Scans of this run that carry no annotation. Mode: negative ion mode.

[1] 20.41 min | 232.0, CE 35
144.9; 7%
158.9; 100%
161.0; 9%
171.1; 2%
186.7; 5%
187.9; 10%
189.0; 11%
215.0; 8%

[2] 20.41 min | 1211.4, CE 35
1095.5; 100%

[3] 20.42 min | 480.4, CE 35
334.5; 100%
335.1; 79%
337.2; 16%
377.0; 10%
390.2; 20%
392.1; 45%
392.8; 12%
434.0; 40%
436.9; 22%
440.4; 56%
461.8; 19%
463.8; 10%

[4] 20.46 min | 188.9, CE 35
144.9; 100%
147.0; 4%

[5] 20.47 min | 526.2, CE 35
373.6; 21%
379.9; 77%
436.0; 100%
437.7; 51%
458.8; 55%
472.1; 52%
479.8; 55%
481.9; 58%
503.5; 63%
508.0; 23%
517.8; 26%

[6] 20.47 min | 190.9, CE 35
146.8; 100%

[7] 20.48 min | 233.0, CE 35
158.9; 100%
160.9; 29%
171.1; 4%
187.0; 31%
188.8; 37%
189.9; 3%
205.2; 7%
215.0; 29%
217.2; 2%
218.0; 6%
219.1; 4%
233.3; 38%

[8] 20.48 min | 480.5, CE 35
331.2; 52%
333.8; 37%
334.9; 36%
347.0; 96%
412.1; 39%
413.1; 39%
433.5; 16%
434.9; 100%
461.8; 27%
462.9; 100%
470.9; 27%
471.8; 85%

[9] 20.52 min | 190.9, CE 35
147.0; 100%

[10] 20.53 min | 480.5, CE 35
232.2; 13%
294.0; 14%
311.1; 16%
335.0; 100%
367.8; 11%
410.8; 50%
412.7; 11%
435.8; 12%
436.7; 43%
462.2; 65%
463.0; 39%
471.6; 49%

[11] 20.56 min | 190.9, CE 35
146.9; 100%
148.9; 2%
172.8; 5%

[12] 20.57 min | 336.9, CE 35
190.9; 18%
206.8; 14%
265.0; 8%
276.9; 9%
291.4; 26%
293.0; 100%
293.9; 5%
318.9; 29%
320.1; 12%

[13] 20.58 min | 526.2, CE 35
203.1; 58%
392.4; 18%
437.6; 25%
446.0; 18%
451.6; 33%
453.2; 24%
454.7; 36%
479.7; 48%
481.8; 38%
483.0; 100%
507.8; 71%
508.6; 53%
516.5; 18%
517.9; 18%

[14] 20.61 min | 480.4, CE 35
335.1; 17%
390.2; 18%
392.7; 37%
393.3; 20%
434.1; 34%
437.0; 13%
451.8; 30%
456.8; 10%
457.9; 40%
462.2; 73%
471.1; 100%
472.3; 41%
478.6; 11%

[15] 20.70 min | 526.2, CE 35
322.2; 15%
452.1; 26%
452.8; 15%
454.0; 21%
454.8; 100%
469.9; 13%
479.9; 67%
481.2; 54%
482.0; 11%
483.0; 13%
507.9; 87%
508.8; 15%
510.9; 16%

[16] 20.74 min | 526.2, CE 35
361.8; 15%
430.3; 52%
433.8; 17%
436.9; 46%
439.0; 59%
458.1; 50%
461.1; 32%
463.8; 22%
481.1; 39%
489.9; 26%
507.8; 100%
508.6; 52%
513.7; 46%
517.9; 95%

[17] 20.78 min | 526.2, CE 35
177.0; 19%
289.8; 27%
419.0; 46%
437.9; 31%
454.9; 26%
469.3; 43%
482.8; 22%
494.5; 53%
496.8; 24%
497.6; 42%
502.9; 47%
503.8; 100%
516.7; 54%
526.5; 24%

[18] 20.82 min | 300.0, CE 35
164.2; 10%
183.7; 14%
212.0; 48%
237.0; 8%
253.5; 15%
254.1; 100%
255.7; 38%
271.1; 9%
272.0; 6%
281.4; 19%
282.1; 39%
283.1; 7%

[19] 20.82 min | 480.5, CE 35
335.0; 7%
363.7; 7%
414.9; 21%
427.1; 10%
433.9; 33%
434.9; 22%
435.8; 9%
437.0; 20%
441.7; 10%
461.9; 7%
462.7; 44%
471.4; 100%

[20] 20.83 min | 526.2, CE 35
242.1; 58%
398.8; 30%
451.7; 100%
480.2; 76%
481.3; 43%
483.0; 26%
503.3; 22%
505.9; 35%
508.1; 20%
516.7; 46%
526.0; 37%

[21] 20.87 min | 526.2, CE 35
380.0; 28%
441.0; 44%
453.2; 33%
454.8; 13%
464.3; 23%
465.0; 10%
481.8; 100%
482.7; 14%
495.7; 22%
507.7; 25%

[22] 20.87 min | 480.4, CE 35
169.1; 20%
362.6; 21%
387.8; 14%
391.0; 98%
426.9; 78%
433.9; 49%
452.5; 28%
461.9; 100%
462.7; 20%

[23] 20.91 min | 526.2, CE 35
301.9; 17%
320.9; 45%
375.7; 13%
439.0; 38%
445.9; 25%
450.6; 11%
462.2; 32%
479.5; 26%
480.8; 35%
481.6; 59%
508.0; 100%
526.6; 42%

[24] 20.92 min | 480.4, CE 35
222.8; 11%
364.6; 19%
376.8; 10%
390.9; 21%
433.6; 100%
434.9; 27%
437.1; 21%
461.7; 12%
480.8; 12%

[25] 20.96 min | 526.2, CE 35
435.6; 21%
458.7; 19%
464.0; 19%
479.9; 100%
502.9; 31%
510.7; 84%

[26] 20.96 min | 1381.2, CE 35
1373.4; 100%

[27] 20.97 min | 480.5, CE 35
225.0; 7%
368.9; 12%
372.4; 27%
392.1; 10%
392.7; 16%
412.9; 7%
422.9; 16%
436.0; 42%
446.4; 9%
462.0; 100%
463.1; 25%
464.9; 9%
471.6; 11%
473.8; 30%

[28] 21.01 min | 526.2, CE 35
391.6; 46%
435.6; 55%
437.7; 99%
446.7; 78%
458.1; 59%
481.9; 45%
483.9; 37%
502.9; 18%
507.9; 100%
517.3; 82%

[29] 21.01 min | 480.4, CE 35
290.9; 17%
387.9; 30%
389.0; 23%
392.9; 9%
408.2; 21%
435.6; 26%
441.6; 29%
457.4; 100%
458.3; 59%
461.9; 45%
462.9; 19%
471.9; 32%

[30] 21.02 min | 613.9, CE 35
494.9; 9%
502.7; 9%
523.4; 6%
581.3; 7%
590.9; 100%
595.9; 21%

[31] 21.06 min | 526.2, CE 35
328.2; 51%
420.2; 17%
453.7; 39%
479.9; 27%
480.7; 13%
493.9; 41%
498.0; 63%
508.0; 100%
508.7; 46%
514.5; 15%
516.7; 14%
526.3; 34%

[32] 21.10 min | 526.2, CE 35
435.9; 34%
457.9; 24%
489.6; 18%
503.6; 55%
506.9; 15%
507.8; 100%
510.0; 18%
516.9; 17%

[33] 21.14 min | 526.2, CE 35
225.8; 34%
380.4; 24%
395.0; 24%
480.1; 36%
481.8; 47%
502.9; 38%
507.5; 100%
508.7; 80%
517.1; 50%
517.7; 31%

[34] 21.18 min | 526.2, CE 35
442.1; 78%
457.1; 53%
457.9; 26%
480.7; 74%
488.0; 26%
489.7; 37%
508.2; 14%
509.0; 19%
512.6; 16%
517.0; 100%
517.8; 70%

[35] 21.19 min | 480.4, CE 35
221.9; 7%
331.1; 33%
423.0; 17%
433.8; 100%
461.8; 12%
462.6; 59%
465.8; 8%
472.0; 29%

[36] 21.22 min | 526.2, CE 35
407.6; 22%
438.1; 16%
454.7; 12%
457.9; 11%
470.3; 79%
480.0; 100%
493.1; 23%

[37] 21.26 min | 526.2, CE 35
401.1; 14%
407.2; 18%
435.7; 10%
459.2; 19%
463.7; 38%
479.9; 18%
482.6; 18%
494.3; 55%
495.4; 100%
503.4; 36%
507.9; 31%
509.1; 31%
514.1; 45%
526.1; 14%

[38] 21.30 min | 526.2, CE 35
424.9; 22%
437.1; 83%
446.0; 100%
479.6; 93%
481.8; 40%
483.0; 34%
490.2; 14%
507.8; 84%
508.7; 92%
510.9; 52%

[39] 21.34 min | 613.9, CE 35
507.9; 46%
557.6; 13%
567.5; 25%
568.7; 100%
590.6; 46%
595.8; 33%

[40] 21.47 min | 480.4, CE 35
227.2; 100%
393.9; 35%
405.9; 28%
412.4; 47%
434.0; 58%
435.7; 25%
436.5; 53%
447.9; 52%
457.3; 99%
461.7; 70%
470.9; 42%

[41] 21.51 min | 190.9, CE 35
146.8; 100%

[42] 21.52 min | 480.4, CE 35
344.2; 42%
397.8; 13%
408.0; 22%
416.5; 46%
435.2; 39%
454.5; 33%
458.4; 100%
462.0; 11%
462.8; 34%
471.0; 33%

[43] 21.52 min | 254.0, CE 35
165.9; 3%
206.9; 52%
208.1; 77%
217.9; 8%
235.9; 100%
237.0; 4%

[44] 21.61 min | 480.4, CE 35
271.7; 16%
295.2; 19%
307.8; 16%
389.9; 52%
418.8; 25%
434.2; 93%
435.1; 27%
436.6; 41%
457.2; 100%
458.3; 20%
461.4; 19%
462.0; 41%
465.0; 12%
470.8; 16%

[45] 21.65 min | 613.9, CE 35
340.1; 11%
524.0; 10%
549.9; 28%
567.7; 55%
569.8; 19%
570.7; 13%
577.8; 34%
578.4; 5%
590.1; 21%
591.4; 20%
595.7; 100%
596.9; 23%

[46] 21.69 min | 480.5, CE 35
369.0; 31%
423.7; 17%
434.1; 64%
435.0; 21%
436.4; 64%
443.0; 100%
456.9; 22%
461.9; 85%
463.0; 64%

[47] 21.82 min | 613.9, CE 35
555.3; 30%
561.3; 93%
567.9; 100%
568.9; 50%
575.8; 61%
585.9; 52%
596.0; 80%

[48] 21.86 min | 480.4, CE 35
388.0; 16%
392.9; 24%
433.5; 17%
436.4; 33%
449.8; 97%
461.8; 100%
463.1; 18%
467.4; 60%
470.9; 25%
471.8; 64%

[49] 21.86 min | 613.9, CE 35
383.2; 29%
501.6; 64%
542.0; 47%
561.4; 100%
565.1; 94%
567.8; 75%
595.8; 26%
613.7; 44%

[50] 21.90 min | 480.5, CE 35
253.0; 17%
275.1; 19%
390.9; 54%
405.9; 23%
419.1; 26%
434.9; 25%
436.3; 31%
462.4; 100%
463.0; 16%
471.3; 26%

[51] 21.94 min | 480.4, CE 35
329.9; 25%
333.9; 18%
392.8; 21%
418.2; 43%
433.9; 100%
435.8; 42%
447.9; 39%
457.8; 93%
462.9; 25%
471.5; 96%

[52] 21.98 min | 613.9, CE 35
543.5; 57%
551.7; 12%
568.4; 18%
583.9; 24%
590.8; 39%
595.9; 100%
614.0; 36%

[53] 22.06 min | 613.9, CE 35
486.0; 18%
513.7; 25%
541.6; 14%
546.0; 13%
569.6; 12%
571.0; 23%
588.5; 22%
598.8; 27%
605.4; 100%

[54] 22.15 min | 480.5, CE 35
289.9; 18%
337.0; 16%
358.1; 15%
391.6; 19%
407.1; 19%
412.1; 70%
434.1; 100%
434.9; 69%
435.5; 23%
443.8; 41%
448.2; 43%
457.8; 43%
460.1; 19%
480.1; 77%

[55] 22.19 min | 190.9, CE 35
147.0; 100%

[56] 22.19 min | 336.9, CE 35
147.1; 7%
190.9; 48%
230.8; 2%
248.8; 3%
263.0; 9%
265.9; 3%
267.0; 7%
268.1; 3%
291.0; 20%
292.9; 100%
310.4; 5%
311.6; 3%
319.0; 15%

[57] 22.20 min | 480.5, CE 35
333.8; 13%
336.8; 14%
357.8; 26%
376.9; 10%
392.8; 15%
396.7; 22%
433.6; 35%
434.4; 14%
457.8; 13%
461.8; 100%
463.1; 40%
471.4; 77%
477.2; 23%
480.8; 8%

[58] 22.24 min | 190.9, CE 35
146.9; 100%

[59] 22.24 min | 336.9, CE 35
146.9; 9%
190.8; 77%
262.9; 7%
280.7; 3%
292.3; 7%
292.9; 100%

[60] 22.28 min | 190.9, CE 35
146.9; 100%
173.1; 2%

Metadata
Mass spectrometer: LTQ-FT (Thermo Fisher Scientific)
Sample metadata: blank or medium control
Study: LC-MS analysis of parsley
Repository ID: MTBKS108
